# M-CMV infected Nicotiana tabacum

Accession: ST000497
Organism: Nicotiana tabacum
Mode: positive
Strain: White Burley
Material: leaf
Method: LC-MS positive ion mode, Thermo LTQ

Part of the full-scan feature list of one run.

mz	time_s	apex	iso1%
403.3	273	1.1e5	38
374.2	274	1.2e5	26
470.3	274	1.5e6	26
475.3	274	5.7e5	25
453.4	274	8.5e4	36
394.3	275	2.6e5	24
399.4	275	1.2e5	27
96.1	276	4.0e5	-
288.1	276	1.2e5	21
293.3	276	1.0e5	18
805.3	276	1.6e5	48
433.2	277	6.6e4	-
434.3	277	5.9e4	41
226.1	277	6.2e6	-
227.1	277	2.0e6	17
209.2	277	8.4e5	-
208.2	277	6.4e5	-
231.1	277	3.5e5	28
210.3	277	2.5e5	17
207.2	278	6.6e4	-
490.2	278	5.4e5	27
495.4	278	1.3e5	22
390.2	278	8.8e4	-
389.2	278	6.6e4	-
391.2	278	5.9e4	31
502.2	280	3.3e5	26
507.5	280	2.0e5	26
314.3	280	1.8e5	-
315.3	280	1.0e5	-
525.5	280	9.6e4	39
332.2	280	8.6e4	28
330.4	280	6.0e4	-
331.1	280	1.6e5	-
336.3	280	7.5e4	-
268.3	280	7.3e4	-
466.2	281	7.5e4	24
436.3	282	6.3e4	-
479.3	283	1.4e5	24
474.1	283	6.3e4	-
95.6	285	1.7e5	-
507.4	285	6.1e5	23
502.1	285	5.7e5	23
287.2	285	1.4e5	-
501.4	285	6.9e4	-
805.4	286	5.2e5	49
827.5	286	1.6e5	40
216.0	286	1.4e5	-
804.8	286	8.6e4	-
274.4	287	7.3e5	17
479.4	287	1.4e5	29
318.4	287	1.7e5	25
427.4	287	5.8e4	30
288.4	288	6.6e4	-
527.6	289	7.4e4	-
93.0	289	7.1e4	-
230.3	289	1.4e5	20
346.2	290	9.8e5	19
351.4	290	4.3e5	18
310.2	290	1.8e5	28
158.1	290	1.5e5	-
315.3	290	9.9e4	24
244.2	291	3.9e5	24
266.2	291	1.3e5	24
186.2	291	5.3e5	15
288.4	291	2.6e5	20
588.3	292	5.7e4	32
450.2	292	1.1e5	26
228.3	293	3.0e5	19
282.3	293	1.8e5	20
96.7	293	1.4e6	-
288.4	295	5.4e5	18
345.4	295	8.1e4	-
287.3	296	1.2e5	-
345.5	296	9.3e4	-
244.4	296	6.1e4	-
95.6	296	1.2e5	-
195.1	296	6.3e4	-
393.4	297	4.7e5	21
303.4	297	1.3e5	-
388.1	297	1.0e5	30
291.4	297	1.0e5	22
197.1	297	8.0e4	-
502.1	297	6.5e4	-
404.1	297	5.1e5	22
348.2	297	1.6e5	27
409.3	297	9.1e4	29
353.5	297	8.3e4	-
354.3	297	6.9e4	-
225.2	298	2.1e5	20
371.4	298	7.5e4	-
599.6	298	6.1e4	48
302.5	298	1.3e5	-
401.4	298	6.0e4	28
547.4	298	5.7e4	27
502.2	300	2.0e5	27
507.5	300	1.9e5	28
995.9	300	7.7e4	97
183.1	300	6.9e4	-
996.1	301	6.5e4	-
316.5	301	5.5e5	25
356.1	302	3.4e5	24
345.4	302	6.7e4	-
361.4	302	3.1e5	26
311.2	303	1.8e5	-
284.5	303	8.8e4	25
330.4	303	1.4e5	23
483.3	303	1.1e5	35
478.3	303	8.1e4	38
360.2	303	6.5e4	-
328.3	304	3.3e5	24
333.3	304	1.5e5	20
275.2	305	1.6e5	21
631.5	305	1.2e5	31
626.3	305	8.9e4	33
312.2	305	5.9e4	-
507.5	305	6.5e4	42
95.6	306	1.1e5	-
509.5	306	7.1e4	29
332.1	307	4.0e5	21
337.3	307	2.8e5	-
294.2	308	9.0e4	-
432.2	308	2.1e6	20
437.4	308	4.5e5	27
851.1	308	1.2e5	-
415.4	308	6.0e4	39
431.6	308	1.6e5	-
248.1	308	1.0e5	-
305.3	308	8.2e4	-
338.3	308	6.4e4	37
343.4	309	1.2e5	34
303.3	309	1.1e5	-
657.4	309	6.0e4	43
330.4	309	5.9e4	-
645.4	310	5.3e5	31
640.2	310	3.9e5	32
328.2	311	7.2e4	-
287.3	311	7.6e4	-
468.7	311	5.8e4	-
294.3	312	5.6e4	-
244.1	312	9.3e4	19
489.5	312	9.2e4	36
591.5	312	9.1e4	43
484.2	312	8.1e4	35
687.5	313	1.3e5	34
370.2	313	1.3e5	25
407.5	313	7.0e4	25
659.5	314	7.0e5	31
654.2	314	6.2e5	34
646.3	314	1.8e5	-
324.4	315	6.5e6	25
323.5	315	1.5e6	-
346.5	315	1.1e6	24
669.4	315	3.4e5	-
345.5	315	2.6e5	-
322.5	315	1.5e5	-
668.5	315	9.6e4	-
377.0	315	8.3e4	-
645.5	315	5.8e4	-
296.3	315	1.4e5	24
235.3	316	9.8e4	25
607.6	316	7.6e4	41
95.5	316	7.5e4	-
340.2	316	4.6e5	18
701.6	316	1.3e5	32
671.6	316	1.2e5	41
666.4	316	8.1e4	-
384.2	316	6.9e4	-
249.3	317	9.4e4	22
697.2	317	6.5e4	63
338.4	317	4.5e5	36
681.7	317	1.1e5	-
675.4	317	7.7e4	42
359.8	317	7.5e4	-
360.4	318	4.0e5	21
365.3	318	1.9e5	24
255.3	319	8.1e5	17
220.2	319	7.2e4	21
277.3	319	6.7e4	-
555.3	319	6.2e4	-
279.1	319	4.6e6	17
301.2	319	8.9e5	18
579.0	319	8.3e5	29
295.9	319	8.5e4	-
509.6	320	6.0e5	28
504.2	320	4.8e5	30
573.3	320	1.1e5	-
325.3	320	6.8e4	-
577.2	320	6.7e4	-
293.3	320	6.1e4	34
205.1	321	1.2e5	18
271.4	321	1.0e5	-
289.3	321	9.6e4	-
578.3	321	9.3e4	-
86.8	321	2.1e5	-
399.4	321	1.2e5	24
288.4	323	1.1e5	-
404.3	323	7.0e4	20
310.3	323	6.6e4	32
369.3	323	6.6e4	22
699.7	324	1.1e6	44
